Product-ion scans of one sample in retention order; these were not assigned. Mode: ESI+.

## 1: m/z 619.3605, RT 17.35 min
205.9285 531
222.9281 660
313.0220 638
339.8968 428
434.1469 398
491.0219 396
499.2660 476
534.9908 611
536.7737 617
537.1703 702
537.9744 454
590.0530 999
601.7429 456
602.5449 496

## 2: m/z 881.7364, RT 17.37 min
478.2695 198
577.4278 245
597.3766 206
598.4324 203
599.4312 999
600.3267 221
601.3252 247
623.4199 282
625.4150 499
626.5167 386
701.3968 254
793.3029 252
797.6551 499
864.9523 196

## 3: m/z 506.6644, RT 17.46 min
212.8344 36
226.8615 27
238.8970 55
266.0585 53
268.1495 999
269.2163 165
340.7992 78
341.0117 51
341.9722 43
343.0154 41
408.2624 45
423.0035 78
423.8959 102
482.6784 31

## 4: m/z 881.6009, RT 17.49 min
345.0544 500
387.3031 502
393.2443 564
401.3028 611
440.1468 542
529.2717 502
590.3656 823
670.5530 698
799.7921 529
847.3357 970
853.0845 621
863.8492 700
864.3058 801
878.5844 999

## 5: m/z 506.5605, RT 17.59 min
146.9282 35
266.0983 48
268.1931 999
269.2033 173
304.7418 38
341.0219 78
341.8357 100
342.9713 38
422.1911 43
423.9649 87
436.2459 48
450.1190 50
458.9909 44
483.5224 72

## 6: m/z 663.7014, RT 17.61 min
333.9912 57
359.8973 60
481.0853 107
495.1245 227
496.0727 53
549.2434 58
551.1504 999
552.2488 427
565.3346 110
580.6470 93
607.3344 927
608.1349 54
608.3716 111
642.0549 74

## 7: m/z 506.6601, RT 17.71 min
226.8969 70
256.0531 83
268.1306 999
269.1108 318
339.2722 57
341.0515 92
341.9570 266
342.9553 70
344.0686 54
383.1494 108
423.0027 92
424.0117 308
425.8083 51
450.2806 64

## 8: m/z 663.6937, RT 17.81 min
407.7431 47
495.0740 100
496.0977 121
551.1989 999
552.2194 282
553.3059 93
561.7729 50
581.6476 80
590.3344 62
607.3051 684
607.8387 45
608.3577 214
625.0535 63
645.8033 60

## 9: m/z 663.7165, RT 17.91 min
334.0223 78
335.0827 111
352.1788 135
495.1937 131
496.0707 413
523.7740 91
551.1682 999
552.1798 530
607.3542 721
608.3053 479
619.2716 126
628.2866 113
639.0532 95
645.4299 138

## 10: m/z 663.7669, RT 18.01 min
331.9774 102
495.0079 219
496.1379 173
551.1357 371
551.3640 199
552.1593 508
564.1174 87
579.9286 105
581.0748 204
581.9913 164
605.3036 166
607.3048 999
608.2829 468
647.3356 176

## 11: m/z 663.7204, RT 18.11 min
235.8966 53
303.8969 53
334.0054 159
418.1487 60
494.9102 75
495.1450 297
496.1630 200
551.2200 999
552.2858 307
578.6487 57
603.1069 77
607.2581 737
608.2718 181
616.9905 58

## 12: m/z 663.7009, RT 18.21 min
334.0151 517
470.3345 96
495.1483 432
496.1781 107
551.2859 999
552.3409 249
582.1475 91
585.9908 95
607.3522 982
608.2776 283
618.7048 120
621.0844 117
622.2409 107
647.3962 303

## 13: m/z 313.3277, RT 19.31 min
111.0529 200
123.0712 999
151.0594 252
201.0531 655
219.0896 331
221.0226 95
228.0531 456
237.1463 126
239.1155 201
257.0843 427
258.0802 44

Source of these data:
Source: Fungi
Acquired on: amaZon X
Preparation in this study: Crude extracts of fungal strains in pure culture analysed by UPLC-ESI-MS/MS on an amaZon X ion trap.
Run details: method: UPLC-ESI-MS/MS, amaZon X; material: crude extract of pure fungal culture; setting: root endosphere isolate
Dataset: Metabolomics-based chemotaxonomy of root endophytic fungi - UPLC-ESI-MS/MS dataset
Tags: Endophytes, Fungi
